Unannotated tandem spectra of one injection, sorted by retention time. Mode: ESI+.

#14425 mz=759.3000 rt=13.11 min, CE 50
-----
84.081 | 61
86.096 | 51
110.071 | 100
755.373 | 49
-----

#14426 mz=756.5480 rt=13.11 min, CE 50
-----
110.070 | 100
125.927 | 98
193.900 | 87
219.921 | 96
318.157 | 89
352.380 | 86
394.975 | 95
519.091 | 95
-----

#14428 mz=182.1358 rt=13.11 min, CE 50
-----
62.056 | 39
74.079 | 100
139.123 | 34
159.993 | 23
-----

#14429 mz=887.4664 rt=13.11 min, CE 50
-----
123.039 | 80
228.421 | 100
400.240 | 70
-----

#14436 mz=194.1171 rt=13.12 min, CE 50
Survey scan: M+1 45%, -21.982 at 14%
-----
58.065 | 24
107.049 | 19
135.044 | 100
194.117 | 67
-----

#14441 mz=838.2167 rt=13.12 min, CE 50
-----
218.464 | 99
293.928 | 100
470.242 | 97
-----

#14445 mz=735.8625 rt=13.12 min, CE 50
-----
118.037 | 76
131.736 | 93
132.369 | 86
146.587 | 80
228.434 | 100
235.378 | 92
250.333 | 81
-----

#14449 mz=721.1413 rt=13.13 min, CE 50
-----
84.081 | 79
86.096 | 95
110.071 | 100
675.435 | 55
-----

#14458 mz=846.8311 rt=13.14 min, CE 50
-----
103.054 | 14
110.071 | 100
120.080 | 32
129.102 | 27
-----

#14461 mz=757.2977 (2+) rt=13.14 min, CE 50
-----
416.313 | 77
545.521 | 74
592.534 | 78
605.392 | 100
-----

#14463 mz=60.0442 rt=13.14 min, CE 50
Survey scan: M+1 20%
-----
42.034 | 3
43.018 | 35
60.044 | 100
-----

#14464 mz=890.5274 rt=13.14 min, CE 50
-----
418.927 | 54
592.674 | 53
654.365 | 82
888.012 | 100
-----

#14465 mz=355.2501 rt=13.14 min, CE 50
-----
50.253 | 58
61.309 | 60
66.469 | 59
70.845 | 61
91.554 | 55
153.981 | 59
180.059 | 69
228.434 | 100
-----

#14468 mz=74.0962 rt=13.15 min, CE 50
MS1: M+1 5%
-----
46.065 | 10
74.096 | 100
-----

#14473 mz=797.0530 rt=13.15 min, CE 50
-----
797.165 | 100
803.428 | 82
1662.389 | 72
-----

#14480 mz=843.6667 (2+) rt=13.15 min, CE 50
-----
901.272 | 89
946.722 | 100
-----

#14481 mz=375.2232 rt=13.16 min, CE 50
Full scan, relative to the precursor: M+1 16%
-----
100.076 | 88
117.103 | 100
289.233 | 43
375.227 | 84
-----

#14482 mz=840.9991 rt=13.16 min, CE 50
-----
400.667 | 93
446.210 | 75
453.496 | 72
466.053 | 100
550.251 | 92
595.330 | 96
608.266 | 75
638.103 | 99
701.445 | 76
711.954 | 76
742.722 | 76
826.942 | 78
-----

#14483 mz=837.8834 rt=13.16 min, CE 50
-----
89.521 | 100
101.286 | 78
564.260 | 78
-----

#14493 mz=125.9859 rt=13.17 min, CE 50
-----
43.497 | 39
48.854 | 40
57.482 | 42
62.224 | 46
108.045 | 100
121.274 | 48
-----

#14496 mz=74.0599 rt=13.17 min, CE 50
-----
46.065 | 100
74.060 | 8
-----

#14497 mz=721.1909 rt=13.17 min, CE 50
-----
84.081 | 100
110.072 | 88
505.553 | 40
701.560 | 44
-----

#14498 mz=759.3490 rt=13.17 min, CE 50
-----
79.915 | 34
84.081 | 56
110.071 | 100
217.776 | 34
269.061 | 32
742.298 | 40
-----

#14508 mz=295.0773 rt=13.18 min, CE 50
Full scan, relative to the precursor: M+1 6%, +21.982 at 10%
-----
56.036 | 72
56.083 | 91
120.139 | 100
136.005 | 88
-----

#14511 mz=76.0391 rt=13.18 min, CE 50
-----
40.778 | 82
44.102 | 97
44.415 | 89
46.443 | 87
47.359 | 82
51.185 | 91
52.144 | 100
54.204 | 81
56.985 | 83
59.406 | 91
60.668 | 85
61.570 | 81
62.722 | 86
62.888 | 81
64.106 | 82
72.311 | 89
74.155 | 81
76.039 | 100
-----

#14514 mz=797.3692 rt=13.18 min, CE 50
-----
767.445 | 100
-----

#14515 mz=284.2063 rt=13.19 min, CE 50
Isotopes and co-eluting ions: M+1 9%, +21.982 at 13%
-----
60.644 | 77
68.010 | 93
83.668 | 100
248.844 | 77
265.007 | 79
-----

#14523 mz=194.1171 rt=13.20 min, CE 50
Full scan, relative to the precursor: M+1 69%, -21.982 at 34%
-----
58.065 | 28
107.049 | 24
135.044 | 100
185.911 | 6
194.118 | 62
-----

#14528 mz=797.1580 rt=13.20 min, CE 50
-----
413.881 | 100
-----

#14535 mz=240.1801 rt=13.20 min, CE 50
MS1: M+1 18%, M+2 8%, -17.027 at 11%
-----
50.907 | 81
78.472 | 77
120.166 | 77
205.285 | 95
228.426 | 100
-----

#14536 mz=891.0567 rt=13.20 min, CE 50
-----
553.312 | 73
573.249 | 64
654.352 | 100
-----

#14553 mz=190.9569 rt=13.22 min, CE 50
-----
54.199 | 72
90.516 | 63
108.064 | 67
108.904 | 100
132.800 | 62
144.097 | 63
149.628 | 66
181.559 | 78
-----

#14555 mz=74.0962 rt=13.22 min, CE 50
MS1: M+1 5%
-----
46.065 | 11
74.096 | 100
-----

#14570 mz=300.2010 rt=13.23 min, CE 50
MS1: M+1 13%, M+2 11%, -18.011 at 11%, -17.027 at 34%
-----
51.578 | 96
88.390 | 100
-----

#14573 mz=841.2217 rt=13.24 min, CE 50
-----
768.442 | 96
837.428 | 100
-----

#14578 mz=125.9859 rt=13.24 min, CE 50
-----
56.128 | 27
67.798 | 25
79.914 | 25
98.452 | 30
108.044 | 100
-----

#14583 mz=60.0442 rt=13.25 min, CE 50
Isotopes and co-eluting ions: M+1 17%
-----
42.034 | 2
43.018 | 37
60.044 | 100
-----

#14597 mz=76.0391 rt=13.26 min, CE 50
-----
44.436 | 73
55.132 | 65
56.215 | 81
57.234 | 66
76.039 | 100
-----

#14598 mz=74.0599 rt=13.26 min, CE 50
-----
46.065 | 100
74.060 | 8
-----

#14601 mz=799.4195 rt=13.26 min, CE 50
-----
452.418 | 67
799.424 | 100
-----

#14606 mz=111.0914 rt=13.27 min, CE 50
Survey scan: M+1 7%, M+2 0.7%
-----
70.065 | 20
111.092 | 100
-----

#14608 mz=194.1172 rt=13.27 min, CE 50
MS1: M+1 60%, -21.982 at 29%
-----
54.909 | 8
58.065 | 27
107.049 | 24
135.044 | 100
194.117 | 74
-----

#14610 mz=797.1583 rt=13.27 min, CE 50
-----
491.955 | 100
600.866 | 97
654.341 | 85
792.058 | 96
-----

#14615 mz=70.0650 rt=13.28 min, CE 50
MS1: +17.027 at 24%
-----
70.065 | 100
-----

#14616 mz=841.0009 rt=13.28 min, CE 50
-----
559.628 | 61
654.357 | 100
667.850 | 61
767.445 | 65
837.101 | 83
-----

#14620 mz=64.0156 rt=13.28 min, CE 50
-----
40.134 | 72
40.994 | 78
41.108 | 75
43.631 | 79
45.587 | 85
46.320 | 71
46.679 | 71
47.529 | 82
48.349 | 70
48.547 | 74
49.261 | 72
50.502 | 100
51.439 | 71
52.936 | 74
55.739 | 78
56.175 | 88
57.633 | 79
60.935 | 69
-----

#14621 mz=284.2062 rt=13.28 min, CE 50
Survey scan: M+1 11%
-----
58.383 | 96
81.161 | 100
93.009 | 88
94.076 | 97
107.284 | 97
256.801 | 100
-----

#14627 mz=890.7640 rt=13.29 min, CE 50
-----
554.323 | 66
654.364 | 80
720.398 | 59
767.435 | 100
772.431 | 87
-----

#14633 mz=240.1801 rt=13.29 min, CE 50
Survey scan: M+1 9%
-----
51.224 | 86
77.828 | 81
90.663 | 86
109.883 | 77
132.034 | 100
-----

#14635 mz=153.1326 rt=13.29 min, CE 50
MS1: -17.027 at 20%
-----
41.085 | 9
42.776 | 9
51.770 | 8
89.098 | 100
94.300 | 9
97.812 | 9
123.354 | 9
136.106 | 12
-----

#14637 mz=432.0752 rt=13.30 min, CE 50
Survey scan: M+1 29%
-----
62.599 | 84
68.680 | 86
77.928 | 89
85.176 | 85
101.613 | 100
114.382 | 85
-----

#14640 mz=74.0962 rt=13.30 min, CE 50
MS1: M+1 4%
-----
46.065 | 10
74.096 | 100
-----

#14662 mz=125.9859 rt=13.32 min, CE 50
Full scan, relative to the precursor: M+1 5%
-----
80.050 | 28
84.960 | 29
108.045 | 100
-----

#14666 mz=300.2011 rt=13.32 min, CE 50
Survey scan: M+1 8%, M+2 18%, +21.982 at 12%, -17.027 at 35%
-----
126.252 | 100
131.968 | 96
133.978 | 79
-----

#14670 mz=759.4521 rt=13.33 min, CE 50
-----
84.081 | 79
86.096 | 67
110.071 | 100
120.082 | 39
129.103 | 40
195.783 | 32
-----

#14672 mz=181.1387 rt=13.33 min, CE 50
-----
53.399 | 39
74.079 | 100
74.508 | 36
-----

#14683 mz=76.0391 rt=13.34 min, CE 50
-----
45.476 | 100
45.739 | 88
53.146 | 82
-----

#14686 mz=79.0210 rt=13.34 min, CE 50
-----
63.998 | 21
79.021 | 100
-----

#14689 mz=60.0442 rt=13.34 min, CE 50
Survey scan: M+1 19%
-----
42.034 | 3
43.018 | 36
60.044 | 100
-----

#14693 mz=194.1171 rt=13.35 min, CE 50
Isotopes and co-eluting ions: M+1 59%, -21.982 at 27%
-----
58.065 | 20
66.050 | 6
107.049 | 25
135.044 | 100
194.117 | 66
-----

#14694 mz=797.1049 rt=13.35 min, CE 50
-----
446.324 | 92
704.150 | 100
-----

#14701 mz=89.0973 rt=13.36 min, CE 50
-----
58.274 | 4
59.060 | 13
60.128 | 3
64.438 | 4
75.571 | 4
86.877 | 4
89.097 | 100
-----

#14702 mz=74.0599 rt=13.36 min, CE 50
-----
46.065 | 100
74.060 | 7
-----

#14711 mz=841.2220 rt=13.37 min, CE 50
-----
524.244 | 53
553.311 | 56
654.360 | 100
772.420 | 67
779.419 | 52
-----

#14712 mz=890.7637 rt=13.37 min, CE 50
-----
532.994 | 45
553.318 | 76
654.363 | 84
658.341 | 41
699.431 | 51
767.440 | 100
768.459 | 50
772.933 | 50
837.796 | 60
880.016 | 61
-----

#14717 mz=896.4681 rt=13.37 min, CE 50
-----
735.430 | 100
-----

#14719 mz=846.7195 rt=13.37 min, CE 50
-----
404.314 | 87
424.856 | 75
427.039 | 93
439.995 | 86
465.131 | 79
499.766 | 73
510.290 | 83
519.951 | 84
567.628 | 82
589.975 | 98
590.095 | 84
613.035 | 77
632.716 | 92
640.542 | 76
710.115 | 87
763.750 | 100
763.976 | 81
836.861 | 88
-----

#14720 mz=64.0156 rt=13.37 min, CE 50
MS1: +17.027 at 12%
-----
55.511 | 100
-----

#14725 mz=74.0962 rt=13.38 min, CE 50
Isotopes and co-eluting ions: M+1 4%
-----
46.065 | 11
74.096 | 100
-----

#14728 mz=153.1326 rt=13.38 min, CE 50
-----
89.097 | 100
136.106 | 22
153.134 | 3
-----

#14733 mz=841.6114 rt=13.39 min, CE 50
-----
700.399 | 98
751.430 | 93
767.452 | 100
820.490 | 91
-----

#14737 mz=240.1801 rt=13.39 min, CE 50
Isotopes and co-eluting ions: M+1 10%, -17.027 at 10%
-----
58.411 | 65
59.158 | 73
94.729 | 73
98.410 | 69
228.430 | 100
-----

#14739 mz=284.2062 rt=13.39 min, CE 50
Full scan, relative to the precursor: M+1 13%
-----
66.323 | 74
71.273 | 67
75.256 | 67
153.122 | 61
163.626 | 65
228.424 | 100
-----

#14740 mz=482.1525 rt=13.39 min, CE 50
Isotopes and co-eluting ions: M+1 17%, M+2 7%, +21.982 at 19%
-----
68.981 | 94
72.918 | 84
136.083 | 92
154.941 | 92
285.703 | 100
-----

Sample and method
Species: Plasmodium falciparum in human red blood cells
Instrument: Thermo Orbitrap Exploris 240
Sample: health: infected; material: red blood cells; dose: 41 µM; strain: PfD7-GFP; time: 8 h; chromatography: HILIC; Atlantis Premier BEH Z-HILIC (100 x 2.1mm, 1.7um)
Project: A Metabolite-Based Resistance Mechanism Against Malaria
